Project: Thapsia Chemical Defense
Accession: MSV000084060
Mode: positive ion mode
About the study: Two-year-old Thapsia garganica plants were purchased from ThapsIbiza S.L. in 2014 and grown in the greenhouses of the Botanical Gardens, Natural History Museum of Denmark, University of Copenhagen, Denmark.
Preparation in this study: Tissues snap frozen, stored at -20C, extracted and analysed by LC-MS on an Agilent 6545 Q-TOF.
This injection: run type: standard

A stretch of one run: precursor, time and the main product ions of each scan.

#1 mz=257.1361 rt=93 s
INTENSE, 33-100% | 77.0372 / 95.0858
MODERATE, 8-33% | 142.2243
FAINT, 0-8% | 69.1469 / 142.2415

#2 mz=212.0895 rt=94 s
INTENSE, 33-100% | 212.0882
MODERATE, 8-33% | 119.0601 / 171.0959
FAINT, 0-8% | 119.0982 / 148.9657 / 150.1274

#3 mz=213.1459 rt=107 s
INTENSE, 33-100% | 43.0527 / 55.0165 / 57.0692 / 96.9585 / 119.0828 / 177.1271 / 213.1440
MODERATE, 8-33% | 43.0105

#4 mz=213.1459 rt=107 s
INTENSE, 33-100% | 55.0027 / 56.9429 / 68.9629 / 93.0682
FAINT, 0-8% | 68.9919

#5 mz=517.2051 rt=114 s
INTENSE, 33-100% | 517.2040
MODERATE, 8-33% | 211.0723 / 357.1295 / 457.1823
FAINT, 0-8% | 327.1537 / 335.1466 / 476.1908

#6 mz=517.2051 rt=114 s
INTENSE, 33-100% | 211.0724 / 357.1310 / 457.1830 / 517.2025
MODERATE, 8-33% | 111.0041
FAINT, 0-8% | 335.1484 / 358.1324 / 458.1841 / 476.1910

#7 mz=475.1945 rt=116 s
INTENSE, 33-100% | 475.1942
MODERATE, 8-33% | 375.1407
FAINT, 0-8% | 161.0946 / 186.2207 / 203.1073 / 215.0681 / 228.0776 / 357.1283 / 375.2386 / 472.3570

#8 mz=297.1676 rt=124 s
INTENSE, 33-100% | 81.0687 / 211.9397 / 228.0688
MODERATE, 8-33% | 55.0539 / 90.9170 / 90.9267 / 175.0633
FAINT, 0-8% | 81.0928 / 81.1171 / 228.1384

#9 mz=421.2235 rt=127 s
INTENSE, 33-100% | 404.2165 / 421.2188
MODERATE, 8-33% | 361.1999 / 376.2215 / 403.2098
FAINT, 0-8% | 155.0302 / 179.1033 / 223.1331 / 263.0883 / 292.1295 / 320.1230 / 335.1807 / 348.1918 / 375.1756 / 380.1512 / 403.0816

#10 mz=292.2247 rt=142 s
INTENSE, 33-100% | 57.0691 / 139.0075
MODERATE, 8-33% | 139.0315

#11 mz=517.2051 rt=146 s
INTENSE, 33-100% | 83.0089 / 95.0481 / 109.0656 / 123.0406 / 131.9278 / 161.0957 / 165.0546 / 186.2223 / 191.0015 / 217.0514 / 219.0058 / 231.1003 / 299.0844 / 357.1281
MODERATE, 8-33% | 142.0768 / 161.1463 / 203.1039 / 212.7553 / 249.1089 / 255.1009 / 277.1021 / 485.4764

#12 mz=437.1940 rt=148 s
INTENSE, 33-100% | 71.0726 / 229.0831 / 259.0969 / 437.1877
FAINT, 0-8% | 92.1302

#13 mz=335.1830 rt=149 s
INTENSE, 33-100% | 65.0389 / 143.0106 / 157.0991
MODERATE, 8-33% | 143.0581 / 307.1653
FAINT, 0-8% | 57.9317 / 143.0955

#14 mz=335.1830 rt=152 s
INTENSE, 33-100% | 98.9740

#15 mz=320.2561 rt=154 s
INTENSE, 33-100% | 44.0486
MODERATE, 8-33% | 157.1011
FAINT, 0-8% | 230.2638

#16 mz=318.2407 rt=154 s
INTENSE, 33-100% | 318.2399
MODERATE, 8-33% | 57.0681 / 69.0332 / 70.0642 / 113.0584 / 157.0975 / 178.0808 / 219.1740
FAINT, 0-8% | 69.0589 / 105.9534 / 157.1441 / 177.1274 / 219.2519 / 256.7441 / 300.1889 / 300.2114

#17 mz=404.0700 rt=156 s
INTENSE, 33-100% | 88.0742 / 150.9429 / 261.1107 / 325.7348
MODERATE, 8-33% | 245.7200

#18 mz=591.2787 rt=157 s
INTENSE, 33-100% | 147.0798 / 175.0766 / 189.0895 / 211.0744 / 327.1911 / 337.1783 / 399.2130
MODERATE, 8-33% | 131.0431 / 135.0804 / 189.1965 / 229.0809 / 233.1171 / 298.9496 / 327.8038 / 377.3932 / 381.1961 / 531.2509
FAINT, 0-8% | 175.1016 / 229.1221 / 260.8584 / 327.2718 / 399.2702

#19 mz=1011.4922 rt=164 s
INTENSE, 33-100% | 517.2404
MODERATE, 8-33% | 327.1560 / 1011.4899
FAINT, 0-8% | 518.2445

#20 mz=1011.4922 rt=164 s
INTENSE, 33-100% | 327.1562 / 517.2402
MODERATE, 8-33% | 111.0410 / 179.0821 / 249.0878 / 267.0980 / 267.1340 / 355.1517
FAINT, 0-8% | 415.1719 / 518.2430

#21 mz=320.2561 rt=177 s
INTENSE, 33-100% | 56.9786 / 153.0626 / 153.9715 / 289.8606
MODERATE, 8-33% | 153.9953
FAINT, 0-8% | 57.0581 / 153.0907

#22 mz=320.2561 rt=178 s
INTENSE, 33-100% | 60.0416
MODERATE, 8-33% | 149.9926

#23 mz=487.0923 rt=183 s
INTENSE, 33-100% | 126.0528 / 189.0413 / 260.0688 / 315.1308 / 374.9332 / 487.0977
MODERATE, 8-33% | 126.0744 / 126.0938 / 196.8926 / 255.7843 / 270.7022 / 316.9338 / 460.0676
FAINT, 0-8% | 189.0812 / 189.7868

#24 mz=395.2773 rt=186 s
INTENSE, 33-100% | 155.0161 / 170.0347
MODERATE, 8-33% | 155.0418
FAINT, 0-8% | 170.0617 / 170.0840

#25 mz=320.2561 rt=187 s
INTENSE, 33-100% | 147.3221 / 211.1457 / 228.0230
MODERATE, 8-33% | 90.5320 / 147.3477 / 156.2753
FAINT, 0-8% | 211.2211

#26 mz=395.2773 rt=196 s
INTENSE, 33-100% | 133.0995 / 268.1748
MODERATE, 8-33% | 133.1232
FAINT, 0-8% | 268.2221

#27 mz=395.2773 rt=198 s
INTENSE, 33-100% | 57.0700 / 356.8625
MODERATE, 8-33% | 169.0449 / 236.7803 / 263.1554
FAINT, 0-8% | 267.2520 / 356.9455

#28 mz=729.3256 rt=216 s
INTENSE, 33-100% | 341.1723 / 385.1621 / 729.3247
FAINT, 0-8% | 685.3340

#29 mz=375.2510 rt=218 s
INTENSE, 33-100% | 69.0703 / 94.0758 / 254.9609
MODERATE, 8-33% | 82.9038 / 83.0014 / 140.9954

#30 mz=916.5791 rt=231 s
INTENSE, 33-100% | 477.2487 / 537.2690
MODERATE, 8-33% | 259.0961 / 491.2642 / 551.2855 / 577.3018
FAINT, 0-8% | 143.0852 / 461.2166

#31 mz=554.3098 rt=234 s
INTENSE, 33-100% | 366.2036 / 510.3185
MODERATE, 8-33% | 138.0913 / 276.1594 / 410.1952 / 442.2570 / 554.3064
FAINT, 0-8% | 199.1479 / 216.1377 / 244.1301 / 248.1282 / 284.2000 / 304.1847 / 312.1909 / 344.2185 / 414.2210 / 511.3194

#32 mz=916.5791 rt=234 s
INTENSE, 33-100% | 477.2480 / 537.2673
MODERATE, 8-33% | 143.0842 / 259.0957 / 551.2848 / 577.3013
FAINT, 0-8% | 319.1517 / 347.1476 / 433.1817 / 491.2627 / 538.2690

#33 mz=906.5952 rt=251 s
INTENSE, 33-100% | 491.2650 / 551.2862
MODERATE, 8-33% | 447.2017 / 591.3171
FAINT, 0-8% | 277.1070 / 347.1489 / 552.2899

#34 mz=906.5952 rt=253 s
INTENSE, 33-100% | 491.2646 / 551.2858
MODERATE, 8-33% | 591.3174
FAINT, 0-8% | 143.0848 / 259.0966 / 347.1489 / 447.2021

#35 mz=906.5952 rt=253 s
INTENSE, 33-100% | 491.2646
MODERATE, 8-33% | 83.0487 / 143.0853 / 161.0957 / 217.0860 / 231.1018 / 259.0969 / 277.1075 / 319.1543 / 347.1494 / 365.1589 / 447.2016 / 551.2850
FAINT, 0-8% | 127.1111 / 189.0903 / 199.0754 / 205.0857 / 215.1066 / 287.2008 / 377.1965 / 403.2126 / 492.2681

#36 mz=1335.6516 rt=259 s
INTENSE, 33-100% | 673.3191 / 685.3201 / 1335.6489
FAINT, 0-8% | 686.3226

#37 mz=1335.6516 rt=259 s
INTENSE, 33-100% | 673.3197 / 685.3199
MODERATE, 8-33% | 625.2968
FAINT, 0-8% | 513.2450 / 525.2465 / 613.2986 / 686.3217

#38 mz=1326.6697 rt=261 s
INTENSE, 33-100% | 673.3190 / 674.3228 / 675.3341 / 676.3378
MODERATE, 8-33% | 513.2441 / 614.2994 / 615.3129 / 616.3168
FAINT, 0-8% | 387.1407 / 514.2485 / 573.2656 / 613.2986

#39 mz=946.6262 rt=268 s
INTENSE, 33-100% | 505.2806
MODERATE, 8-33% | 143.0853 / 217.0859 / 231.1017 / 259.0974 / 277.1072 / 333.1703 / 361.1650 / 565.3004
FAINT, 0-8% | 83.0491 / 161.0958 / 189.0910 / 199.0745 / 215.1072 / 377.1957 / 379.1761 / 403.2115 / 461.2169 / 506.2838

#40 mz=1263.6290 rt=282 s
INTENSE, 33-100% | 643.3091 / 1263.6298
MODERATE, 8-33% | 644.3122

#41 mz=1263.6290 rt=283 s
INTENSE, 33-100% | 643.3096
MODERATE, 8-33% | 483.2353 / 543.2574
FAINT, 0-8% | 209.1133 / 583.2866 / 644.3158

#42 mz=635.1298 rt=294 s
INTENSE, 33-100% | 635.1273
MODERATE, 8-33% | 81.0317 / 124.9354 / 283.1523 / 298.3073
FAINT, 0-8% | 81.0677 / 97.0778 / 124.9833 / 184.8888 / 226.9516 / 283.1742 / 305.0924 / 318.7147 / 356.1064 / 361.4424 / 392.4232 / 449.0024 / 631.9517

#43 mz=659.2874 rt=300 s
INTENSE, 33-100% | 46.0634 / 659.2907
MODERATE, 8-33% | 341.1753 / 357.0677 / 459.2831 / 547.3940 / 547.4639 / 591.4865 / 641.3423
FAINT, 0-8% | 357.1156 / 387.7220 / 457.6553 / 483.1980 / 512.9537 / 625.3302 / 642.6620 / 657.7826

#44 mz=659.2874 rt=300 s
INTENSE, 33-100% | 89.0599 / 233.0187 / 335.1100 / 659.2916
MODERATE, 8-33% | 46.0638 / 177.0896 / 528.1859 / 641.4139

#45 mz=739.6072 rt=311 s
INTENSE, 33-100% | 371.1457 / 381.2958
MODERATE, 8-33% | 89.0790 / 131.0866 / 270.2805 / 372.1460 / 695.3757
FAINT, 0-8% | 101.0717 / 134.9830 / 326.2424 / 327.1566 / 346.7853 / 387.1699 / 557.3739 / 684.1714 / 696.3748 / 696.9180

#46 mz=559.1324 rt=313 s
INTENSE, 33-100% | 559.1295
MODERATE, 8-33% | 67.0536 / 73.0460 / 223.2156 / 281.0552 / 390.3898 / 427.3075
FAINT, 0-8% | 67.0816 / 73.0905 / 231.9402 / 390.4530 / 391.4041 / 555.7356

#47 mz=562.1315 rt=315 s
INTENSE, 33-100% | 562.1284
MODERATE, 8-33% | 75.0419 / 393.2040 / 558.1746
FAINT, 0-8% | 378.2010

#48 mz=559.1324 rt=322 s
INTENSE, 33-100% | 75.0435 / 359.2931 / 365.1701 / 518.8676
MODERATE, 8-33% | 281.9099 / 518.9109
FAINT, 0-8% | 284.3540 / 365.2614

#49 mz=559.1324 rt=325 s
INTENSE, 33-100% | 45.0327 / 57.0679 / 73.0460 / 74.0494
MODERATE, 8-33% | 225.8545 / 268.9995 / 281.9324 / 373.2103 / 425.8406
FAINT, 0-8% | 83.0582 / 425.8976

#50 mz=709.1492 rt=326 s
INTENSE, 33-100% | 709.1478
MODERATE, 8-33% | 597.4848
FAINT, 0-8% | 59.0599 / 134.9821 / 219.1484 / 233.2016 / 325.2390 / 331.1987 / 453.2336 / 565.0660 / 575.5024 / 596.4731 / 658.5834 / 704.9416

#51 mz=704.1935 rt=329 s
INTENSE, 33-100% | 223.0641 / 355.0706 / 371.1020 / 429.0871 / 447.0992 / 575.5048
MODERATE, 8-33% | 281.0503 / 297.0830 / 299.0608 / 372.1005 / 373.0837 / 445.1198 / 521.1194 / 704.1904
FAINT, 0-8% | 225.0411 / 241.0724 / 503.1041 / 669.1572

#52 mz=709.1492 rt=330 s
INTENSE, 33-100% | 709.1493
FAINT, 0-8% | 134.9810 / 140.0691 / 343.0138 / 575.5018 / 597.4849

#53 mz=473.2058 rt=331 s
INTENSE, 33-100% | 307.1579
MODERATE, 8-33% | 223.0635 / 233.1388
FAINT, 0-8% | 281.0498 / 381.1750

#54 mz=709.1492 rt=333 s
INTENSE, 33-100% | 709.1491
FAINT, 0-8% | 432.0864 / 575.5054 / 597.4856

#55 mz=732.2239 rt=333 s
INTENSE, 33-100% | 46.0648
MODERATE, 8-33% | 355.0721 / 371.1014 / 714.1240
FAINT, 0-8% | 223.0611 / 266.9977 / 281.0516 / 311.2576 / 373.0716 / 429.0856 / 447.0939

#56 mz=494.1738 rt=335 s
INTENSE, 33-100% | 237.0800 / 341.0184 / 429.0879
MODERATE, 8-33% | 73.0464 / 147.0650 / 163.0595 / 223.0630 / 281.0517 / 355.0694
FAINT, 0-8% | 207.0333 / 266.9994 / 342.0182 / 445.1188

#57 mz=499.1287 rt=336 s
INTENSE, 33-100% | 186.2191 / 208.0301 / 453.3608
MODERATE, 8-33% | 187.0570
FAINT, 0-8% | 208.0867

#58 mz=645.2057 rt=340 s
INTENSE, 33-100% | 645.2054
MODERATE, 8-33% | 45.0335 / 74.0457 / 266.9996 / 343.1418 / 419.0727 / 611.3826
FAINT, 0-8% | 209.0389 / 222.0843 / 237.0941 / 265.0210 / 343.1770 / 356.0674 / 419.1281 / 496.2173 / 612.4770 / 612.5039 / 641.8228

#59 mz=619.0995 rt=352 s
INTENSE, 33-100% | 619.0987
FAINT, 0-8% | 135.1158 / 507.3676 / 507.4033 / 584.1069 / 615.8629

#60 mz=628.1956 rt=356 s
INTENSE, 33-100% | 355.0699 / 371.1018
MODERATE, 8-33% | 73.0462 / 223.0635 / 281.0516 / 297.0825 / 341.0189 / 429.0885
FAINT, 0-8% | 266.9985 / 356.0696 / 372.1025 / 445.1197

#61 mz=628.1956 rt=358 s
INTENSE, 33-100% | 73.0469 / 266.9995 / 281.0520
MODERATE, 8-33% | 147.0653 / 207.0326 / 223.0638 / 341.0187 / 355.0706
FAINT, 0-8% | 149.0451 / 324.9853

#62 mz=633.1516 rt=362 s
INTENSE, 33-100% | 633.1491
MODERATE, 8-33% | 45.0347 / 64.9765 / 73.0451 / 208.0362 / 284.0460
FAINT, 0-8% | 134.9804 / 156.0640 / 225.0610 / 284.1064 / 284.1257 / 291.7172 / 343.2853 / 437.3567 / 544.3285 / 631.2546

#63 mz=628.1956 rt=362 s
INTENSE, 33-100% | 223.0624 / 355.0697 / 371.1014
MODERATE, 8-33% | 73.0470 / 207.0308 / 221.0833 / 281.0506 / 297.0815 / 341.0182 / 372.1038 / 415.2528 / 429.0873 / 445.1196
FAINT, 0-8% | 224.0678 / 295.1023 / 355.0249 / 415.0366
